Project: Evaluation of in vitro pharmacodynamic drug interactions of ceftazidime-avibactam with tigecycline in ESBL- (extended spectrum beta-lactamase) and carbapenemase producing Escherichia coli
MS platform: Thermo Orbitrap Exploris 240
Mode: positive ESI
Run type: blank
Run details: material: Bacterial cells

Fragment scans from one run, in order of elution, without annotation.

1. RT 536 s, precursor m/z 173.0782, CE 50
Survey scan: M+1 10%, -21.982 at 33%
- [53.4651] 567
- [87.0916] 999
- [94.7906] 606
- [136.4572] 602
- [137.0580] 581

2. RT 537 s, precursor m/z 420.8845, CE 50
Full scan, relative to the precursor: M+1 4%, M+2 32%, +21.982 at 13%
- [61.2676] 148
- [75.7024] 168
- [80.9480] 307
- [90.5173] 152
- [95.2870] 160
- [201.6763] 142
- [228.4174] 999
- [230.4400] 176
- [305.9517] 158
- [336.9783] 185

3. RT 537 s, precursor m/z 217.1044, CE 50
- [50.9142] 277
- [58.8884] 322
- [72.0807] 682
- [80.9479] 999
- [185.7960] 299
- [217.1057] 362

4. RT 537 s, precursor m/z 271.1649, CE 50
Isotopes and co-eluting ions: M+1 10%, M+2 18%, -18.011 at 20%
- [50.1665] 370
- [84.2308] 347
- [130.3430] 343
- [185.4605] 366
- [199.7744] 328
- [228.4222] 999
- [238.7883] 373

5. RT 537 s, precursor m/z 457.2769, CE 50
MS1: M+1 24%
- [87.0025] 319
- [164.0485] 340
- [423.4183] 371
- [457.2778] 999

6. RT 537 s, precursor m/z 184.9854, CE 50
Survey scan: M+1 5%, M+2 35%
- [47.4855] 946
- [80.2189] 999
- [84.4176] 829
- [90.9049] 935
- [93.7404] 978

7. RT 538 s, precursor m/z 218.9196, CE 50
- [82.9452] 999
- [85.8999] 991
- [187.9897] 841

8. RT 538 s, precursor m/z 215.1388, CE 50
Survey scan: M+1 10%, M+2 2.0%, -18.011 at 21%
- [70.0650] 999

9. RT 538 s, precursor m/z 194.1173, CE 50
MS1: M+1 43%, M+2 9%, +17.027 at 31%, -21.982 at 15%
- [55.0843] 240
- [107.0494] 583
- [135.0442] 999
- [194.1176] 470

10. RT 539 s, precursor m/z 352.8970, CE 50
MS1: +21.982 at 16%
- [55.7149] 296
- [56.3338] 313
- [91.8143] 370
- [94.8293] 342
- [100.2600] 333
- [126.1562] 303
- [148.3450] 351
- [228.4290] 999

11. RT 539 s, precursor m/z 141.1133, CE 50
- [53.7955] 473
- [72.0807] 999
- [73.8056] 489
- [76.2611] 458
- [82.9752] 515

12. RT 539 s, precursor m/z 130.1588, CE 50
- [73.8870] 90
- [77.0800] 100
- [84.0443] 801
- [84.0807] 999
- [130.1586] 162

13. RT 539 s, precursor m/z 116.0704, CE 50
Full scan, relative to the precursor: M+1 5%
- [70.0650] 999
- [116.0704] 210

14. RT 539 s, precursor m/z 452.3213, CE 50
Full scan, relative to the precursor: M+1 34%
- [86.9520] 800
- [89.0597] 999
- [120.0727] 857
- [155.0693] 881
- [185.0525] 841
- [193.9920] 882

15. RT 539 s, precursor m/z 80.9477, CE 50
- [42.5122] 804
- [80.9475] 999

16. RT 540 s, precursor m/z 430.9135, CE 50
- [65.3426] 372
- [88.8515] 331
- [90.9770] 669
- [124.6957] 297
- [187.7514] 322
- [228.4073] 999
- [233.9457] 381

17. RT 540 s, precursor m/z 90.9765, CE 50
- [43.3652] 999
- [44.3360] 888
- [48.0284] 861
- [57.0307] 968

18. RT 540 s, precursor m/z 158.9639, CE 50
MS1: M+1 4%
- [41.3876] 861
- [41.3963] 824
- [43.5044] 898
- [54.0378] 819
- [90.9766] 988
- [124.9937] 898
- [131.3394] 999
- [131.4017] 985

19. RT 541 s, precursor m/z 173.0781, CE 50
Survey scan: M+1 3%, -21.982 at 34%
- [44.4685] 999
- [78.3293] 911

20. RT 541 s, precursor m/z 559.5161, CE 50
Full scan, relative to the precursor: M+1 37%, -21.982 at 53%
- [86.2137] 161
- [96.7003] 195
- [125.1130] 161
- [171.3633] 161
- [228.4178] 999
- [324.0975] 183
- [559.5175] 734

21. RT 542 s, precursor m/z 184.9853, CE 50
- [42.9997] 979
- [59.5347] 864
- [66.2402] 981
- [126.1218] 926
- [150.7085] 999
- [171.1743] 992

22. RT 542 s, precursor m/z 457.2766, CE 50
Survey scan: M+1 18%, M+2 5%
- [140.5536] 195
- [144.4666] 198
- [225.8784] 267
- [228.4104] 999
- [457.2781] 465

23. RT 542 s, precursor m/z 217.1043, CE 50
- [57.0041] 285
- [72.0808] 867
- [80.9479] 999
- [139.9769] 293

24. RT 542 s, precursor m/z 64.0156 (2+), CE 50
- [40.6877] 812
- [41.1403] 834
- [41.4492] 883
- [41.9369] 853
- [42.8257] 802
- [49.5310] 852
- [49.6045] 863
- [50.9185] 821
- [51.1588] 871
- [51.3615] 904
- [52.1395] 923
- [53.4859] 825
- [69.2906] 830
- [77.8725] 982
- [80.0512] 840
- [83.2584] 856
- [84.1817] 999
- [84.9594] 826
- [91.2518] 826
- [93.7399] 891
- [97.5555] 882
- [105.6902] 824
- [108.1392] 801
- [115.0343] 937
- [115.3244] 833
- [120.7332] 801
- [122.3668] 868
- [124.4290] 830

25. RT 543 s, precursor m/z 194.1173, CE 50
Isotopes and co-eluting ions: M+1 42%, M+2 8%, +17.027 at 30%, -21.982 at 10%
- [58.0652] 310
- [129.1155] 224
- [135.0439] 999
- [169.2083] 218
- [194.1172] 331

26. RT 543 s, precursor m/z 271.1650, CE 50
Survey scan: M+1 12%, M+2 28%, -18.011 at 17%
- [55.1368] 410
- [70.0652] 565
- [82.5679] 418
- [114.7780] 492
- [228.4288] 999

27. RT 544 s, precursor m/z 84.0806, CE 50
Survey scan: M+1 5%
- [56.0495] 183
- [84.0807] 999

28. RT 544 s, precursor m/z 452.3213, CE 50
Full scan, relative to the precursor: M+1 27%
- [80.9923] 941
- [108.9560] 999
- [132.9812] 933
- [304.3356] 896

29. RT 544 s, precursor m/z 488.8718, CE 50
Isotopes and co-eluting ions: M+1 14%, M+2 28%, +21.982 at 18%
- [66.0202] 263
- [109.6616] 310
- [112.5497] 283
- [206.1864] 340
- [228.4096] 999
- [228.4375] 606
- [296.4970] 305

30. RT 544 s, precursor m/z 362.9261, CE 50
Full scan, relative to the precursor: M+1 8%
- [61.1406] 242
- [93.2406] 229
- [121.5702] 219
- [204.7460] 244
- [228.3987] 483
- [228.4304] 999
- [360.8798] 262
